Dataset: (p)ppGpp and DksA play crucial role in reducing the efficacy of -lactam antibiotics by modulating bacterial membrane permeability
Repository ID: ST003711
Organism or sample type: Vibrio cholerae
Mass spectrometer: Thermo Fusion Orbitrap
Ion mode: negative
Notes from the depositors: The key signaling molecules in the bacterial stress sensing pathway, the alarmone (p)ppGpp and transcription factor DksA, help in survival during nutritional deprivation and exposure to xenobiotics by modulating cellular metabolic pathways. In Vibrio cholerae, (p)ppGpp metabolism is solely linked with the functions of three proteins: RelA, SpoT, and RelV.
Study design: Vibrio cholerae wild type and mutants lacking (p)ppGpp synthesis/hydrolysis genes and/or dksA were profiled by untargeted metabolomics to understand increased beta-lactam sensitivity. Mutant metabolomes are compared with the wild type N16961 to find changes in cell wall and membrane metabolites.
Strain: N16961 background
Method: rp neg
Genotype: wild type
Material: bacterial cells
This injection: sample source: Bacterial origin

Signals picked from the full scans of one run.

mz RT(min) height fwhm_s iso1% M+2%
137.8989 4.09 4.2e3 32 - -
88.0120 4.09 4.2e3 110 - -
306.0766 4.09 4.0e3 12 - -
95.0249 4.09 3.6e3 51 - -
246.9652 4.09 3.4e3 9 - -
130.9575 4.09 3.4e3 14 - -
146.9323 4.09 3.3e3 69 - -
162.9397 4.09 3.1e3 12 - -
90.9954 4.12 1.4e4 21 - -
662.2167 4.12 8.1e3 9 - -
261.8510 4.12 2.4e3 19 - -
192.9288 4.15 2.8e4 25 - -
443.8310 4.15 6.1e3 57 - -
207.9761 4.15 5.9e3 78 - -
309.8565 4.15 4.8e3 23 - -
161.8424 4.15 4.5e3 62 - -
264.9346 4.15 3.9e3 16 - -
259.0227 4.15 3.6e3 16 - -
182.9000 4.15 3.5e3 35 - -
159.0074 4.15 3.2e3 25 - -
182.8966 4.18 1.1e4 220 - -
147.0297 4.18 5.5e3 41 - -
401.8525 4.18 5.1e3 19 - -
111.0086 4.18 5.0e3 115 - -
302.8991 4.18 4.6e3 55 - -
292.9090 4.18 4.5e3 65 - -
356.8308 4.18 4.3e3 46 - -
147.9418 4.18 3.7e3 23 - -
155.0712 4.18 3.6e3 27 - -
453.8209 4.18 3.4e3 11 - -
240.9110 4.18 3.3e3 16 - -
311.9438 4.18 3.0e3 21 - -
201.1133 4.18 2.9e3 16 - -
209.9355 4.18 2.8e3 12 - -
83.0501 4.21 1.9e4 5 - -
147.0120 4.21 1.6e4 11 - -
99.0450 4.21 8.0e3 101 - -
186.8976 4.21 5.4e3 48 - -
220.1469 4.21 4.1e3 28 - -
266.8509 4.21 3.3e3 27 - -
121.0293 4.24 2.3e4 235 - -
484.0489 4.24 2.0e4 9 20 -
560.1452 4.24 1.5e4 9 54 -
141.0555 4.24 1.5e4 9 - -
146.9613 4.24 1.5e4 122 - -
230.5298 4.24 1.2e4 9 - -
181.0717 4.24 4.0e3 18 - -
547.8566 4.24 3.4e3 21 - -
283.9134 4.24 2.9e3 14 - -
296.9477 4.24 2.8e3 21 - -
324.8463 4.24 2.5e3 25 - -
207.9186 4.27 2.8e4 333 - -
90.9930 4.27 1.8e4 28 - -
244.0828 4.27 1.2e4 5 - -
524.8491 4.27 3.9e3 23 - -
173.1182 4.27 3.8e3 28 - -
257.9189 4.27 3.7e3 16 - -
342.9478 4.27 3.4e3 34 - -
203.8863 4.27 3.0e3 12 - -
392.8684 4.30 4.1e3 19 - -
617.6463 4.33 3.1e4 7 62 -
633.1105 4.33 1.7e4 7 87 -
628.6368 4.33 1.5e4 9 - -
158.8466 4.33 1.1e4 73 - -
584.6755 4.33 5.4e3 21 - -
88.9879 4.33 5.0e3 44 - -
625.6285 4.33 4.3e3 9 - -
324.8810 4.33 4.1e3 23 - -
216.8802 4.33 3.2e3 28 - -
212.8848 4.33 2.5e3 12 - -
185.8657 4.36 1.1e4 37 - -
160.8436 4.36 8.9e3 121 - -
621.1216 4.36 7.0e3 12 58 -
188.8614 4.36 5.0e3 18 - -
124.0402 4.36 4.6e3 209 - -
174.8649 4.36 4.3e3 55 - -
416.8469 4.36 4.1e3 67 - -
310.0701 4.39 3.0e4 5 - -
410.0683 4.39 2.4e4 5 - -
332.0520 4.39 1.9e4 5 - -
419.0157 4.39 1.2e4 11 - -
159.8786 4.39 9.4e3 69 - -
197.8522 4.39 5.8e3 42 - -
257.9549 4.39 4.5e3 48 - -
186.9340 4.39 4.3e3 46 - -
671.1491 4.42 7.0e3 9 - -
252.9961 4.42 4.7e3 14 - -
119.9073 4.42 4.4e3 27 - -
118.9319 4.42 2.8e3 34 - -
232.8587 4.42 2.4e3 14 - -
228.9603 4.45 2.1e4 207 - -
136.8630 4.45 1.6e4 55 - -
308.9948 4.45 1.5e4 12 - -
584.1739 4.45 1.3e4 25 - -
128.8779 4.45 8.0e3 94 - -
166.8331 4.45 6.0e3 172 - -
610.6299 4.45 5.9e3 28 - -
173.0455 4.45 4.4e3 30 - -
256.9208 4.45 3.6e3 18 - -
346.1621 4.48 2.4e4 7 - -
